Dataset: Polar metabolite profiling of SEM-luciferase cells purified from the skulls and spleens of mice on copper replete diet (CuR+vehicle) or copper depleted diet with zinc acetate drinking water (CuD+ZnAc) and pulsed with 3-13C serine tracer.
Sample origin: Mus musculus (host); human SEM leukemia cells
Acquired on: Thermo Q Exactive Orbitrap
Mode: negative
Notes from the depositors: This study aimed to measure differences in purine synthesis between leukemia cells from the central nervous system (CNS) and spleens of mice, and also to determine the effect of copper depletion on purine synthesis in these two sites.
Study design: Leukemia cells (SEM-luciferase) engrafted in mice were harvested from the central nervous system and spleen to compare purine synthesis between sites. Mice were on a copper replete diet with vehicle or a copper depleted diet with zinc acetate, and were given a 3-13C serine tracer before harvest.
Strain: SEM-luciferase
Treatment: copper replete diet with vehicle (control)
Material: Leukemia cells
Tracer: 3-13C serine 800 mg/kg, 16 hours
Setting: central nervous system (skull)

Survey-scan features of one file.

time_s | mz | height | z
171 | 378.990 | 6.1e6 | 1
172 | 426.939 | 4.9e8 | 1
172 | 338.959 | 2.3e7 | 1
172 | 124.994 | 1.9e7 | -
172 | 153.007 | 9.5e6 | -
172 | 212.966 | 4.6e6 | 2
173 | 184.962 | 1.8e8 | 1
173 | 154.964 | 1.0e8 | 1
173 | 228.952 | 7.4e7 | 1
173 | 126.969 | 4.2e7 | -
173 | 292.965 | 4.1e7 | 1
173 | 142.963 | 3.9e7 | 1
173 | 107.992 | 2.8e7 | -
173 | 123.009 | 2.7e7 | 1
173 | 136.004 | 2.3e7 | 1
173 | 410.962 | 2.2e7 | 1
173 | 382.949 | 1.9e7 | -
173 | 170.959 | 1.8e7 | 1
173 | 114.968 | 1.7e7 | 1
173 | 153.993 | 1.1e7 | -
173 | 274.985 | 1.0e7 | -
173 | 291.958 | 8.2e6 | -
173 | 381.971 | 7.2e6 | -
173 | 108.976 | 5.6e6 | -
174 | 200.957 | 6.5e6 | -
176 | 124.994 | 1.8e7 | 1
176 | 229.960 | 1.4e7 | -
176 | 82.996 | 1.3e7 | -
176 | 289.954 | 1.3e7 | -
176 | 135.987 | 1.1e7 | -
177 | 319.970 | 1.1e7 | -
178 | 110.991 | 1.8e8 | -
178 | 185.969 | 7.4e6 | -
179 | 169.992 | 1.6e8 | -
179 | 822.915 | 1.4e7 | -
179 | 155.977 | 1.0e7 | -
180 | 168.984 | 3.4e7 | -
180 | 416.948 | 6.6e6 | -
180 | 164.018 | 6.2e6 | -
180 | 123.987 | 5.1e6 | -
181 | 154.964 | 6.7e7 | -
181 | 218.104 | 7.3e6 | -
183 | 257.996 | 1.9e7 | -
183 | 823.918 | 4.8e6 | -
187 | 258.005 | 5.0e6 | -
188 | 232.993 | 6.7e6 | -
188 | 520.965 | 5.0e6 | -
189 | 122.991 | 7.7e7 | -
189 | 111.995 | 1.2e7 | -
189 | 353.976 | 6.0e6 | -
191 | 234.970 | 6.2e6 | -
191 | 257.960 | 5.5e6 | -
192 | 152.989 | 2.0e8 | -
192 | 232.974 | 5.6e7 | -
192 | 170.996 | 1.7e7 | -
192 | 154.985 | 9.5e6 | -
192 | 171.015 | 9.1e6 | -
192 | 225.998 | 5.2e6 | -
193 | 260.981 | 5.1e7 | -
193 | 257.996 | 2.5e7 | -
193 | 213.992 | 2.1e7 | -
193 | 257.964 | 1.3e7 | -
193 | 204.979 | 1.2e7 | 1
193 | 201.002 | 1.1e7 | -
194 | 275.980 | 8.6e7 | -
194 | 139.990 | 4.0e7 | -
194 | 261.982 | 3.5e7 | -
194 | 203.995 | 1.3e7 | -
194 | 206.991 | 6.0e6 | -
194 | 226.010 | 4.9e6 | -
194 | 576.770 | 4.5e6 | -
195 | 394.988 | 8.1e6 | -
196 | 110.991 | 1.7e8 | -
196 | 196.979 | 8.2e7 | 2
196 | 260.988 | 4.3e7 | -
196 | 812.925 | 9.3e6 | -
196 | 129.020 | 7.6e6 | -
197 | 350.977 | 3.5e8 | 1
197 | 169.992 | 2.4e8 | -
197 | 197.987 | 2.3e8 | -
197 | 277.976 | 9.3e6 | -
197 | 134.007 | 5.9e6 | -
200 | 200.018 | 3.6e7 | -
200 | 257.971 | 3.3e7 | -
200 | 112.987 | 1.1e7 | -
201 | 257.968 | 3.2e7 | -
202 | 227.005 | 2.8e7 | -
202 | 275.973 | 8.5e6 | -
203 | 303.975 | 7.1e7 | -
203 | 352.972 | 3.2e7 | -
203 | 216.979 | 1.8e7 | -
203 | 174.984 | 7.4e6 | -
203 | 124.987 | 5.3e6 | -
204 | 169.992 | 2.3e8 | -
204 | 106.996 | 1.3e7 | -
204 | 123.995 | 6.1e6 | -
205 | 230.991 | 3.0e7 | -
205 | 274.981 | 1.3e7 | -
207 | 110.991 | 1.6e8 | -
207 | 139.990 | 4.2e7 | -
